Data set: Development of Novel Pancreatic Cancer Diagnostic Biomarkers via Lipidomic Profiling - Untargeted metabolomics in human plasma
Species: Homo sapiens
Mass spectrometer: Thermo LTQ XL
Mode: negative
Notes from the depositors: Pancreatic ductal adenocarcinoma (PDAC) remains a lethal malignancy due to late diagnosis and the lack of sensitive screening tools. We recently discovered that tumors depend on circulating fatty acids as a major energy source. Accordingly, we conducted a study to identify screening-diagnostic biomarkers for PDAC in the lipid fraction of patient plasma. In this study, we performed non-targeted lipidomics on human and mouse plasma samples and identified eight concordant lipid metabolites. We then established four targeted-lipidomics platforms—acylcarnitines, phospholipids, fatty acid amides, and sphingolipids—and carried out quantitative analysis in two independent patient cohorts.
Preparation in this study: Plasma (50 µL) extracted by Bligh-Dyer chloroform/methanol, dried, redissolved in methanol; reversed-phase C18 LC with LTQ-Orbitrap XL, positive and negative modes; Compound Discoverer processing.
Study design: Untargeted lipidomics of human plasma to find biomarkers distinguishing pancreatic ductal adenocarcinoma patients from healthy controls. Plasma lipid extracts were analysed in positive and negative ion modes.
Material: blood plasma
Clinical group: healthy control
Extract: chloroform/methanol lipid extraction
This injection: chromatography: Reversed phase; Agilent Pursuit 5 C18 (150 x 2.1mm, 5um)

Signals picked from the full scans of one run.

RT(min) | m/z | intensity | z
0.17 | 91.0 | 1.2e6 | -
0.24 | 157.0 | 5.3e4 | -
0.32 | 187.1 | 5.7e4 | -
0.49 | 91.0 | 6.4e5 | -
0.59 | 91.0 | 1.2e6 | -
0.69 | 91.0 | 1.7e6 | -
0.80 | 91.0 | 8.5e5 | -
0.80 | 187.1 | 7.8e4 | -
0.80 | 201.1 | 6.9e4 | -
0.83 | 187.1 | 6.7e4 | -
0.84 | 229.2 | 5.1e4 | -
1.01 | 91.0 | 1.1e6 | -
1.01 | 187.1 | 8.8e4 | -
1.07 | 162.9 | 5.6e5 | -
1.07 | 197.8 | 3.8e5 | -
1.07 | 195.8 | 3.0e5 | -
1.07 | 144.9 | 1.4e5 | -
1.11 | 94.9 | 1.7e6 | -
1.11 | 150.9 | 1.7e6 | -
1.11 | 152.9 | 1.6e6 | -
1.11 | 92.9 | 1.4e6 | -
1.11 | 268.8 | 1.2e6 | -
1.11 | 210.8 | 1.0e6 | -
1.11 | 270.8 | 7.6e5 | -
1.11 | 266.8 | 7.6e5 | -
1.11 | 208.8 | 7.5e5 | -
1.11 | 154.9 | 5.2e5 | -
1.12 | 215.0 | 4.5e6 | -
1.12 | 217.0 | 1.4e6 | -
1.17 | 160.9 | 5.7e5 | -
1.17 | 218.9 | 3.9e5 | -
1.17 | 220.9 | 3.6e5 | -
1.17 | 173.0 | 3.2e5 | -
1.18 | 228.9 | 4.7e5 | -
1.19 | 103.0 | 2.1e6 | -
1.19 | 105.0 | 7.4e5 | -
1.19 | 182.0 | 3.2e5 | -
1.21 | 230.9 | 3.0e5 | -
1.25 | 113.0 | 4.8e6 | -
1.25 | 179.1 | 3.2e6 | -
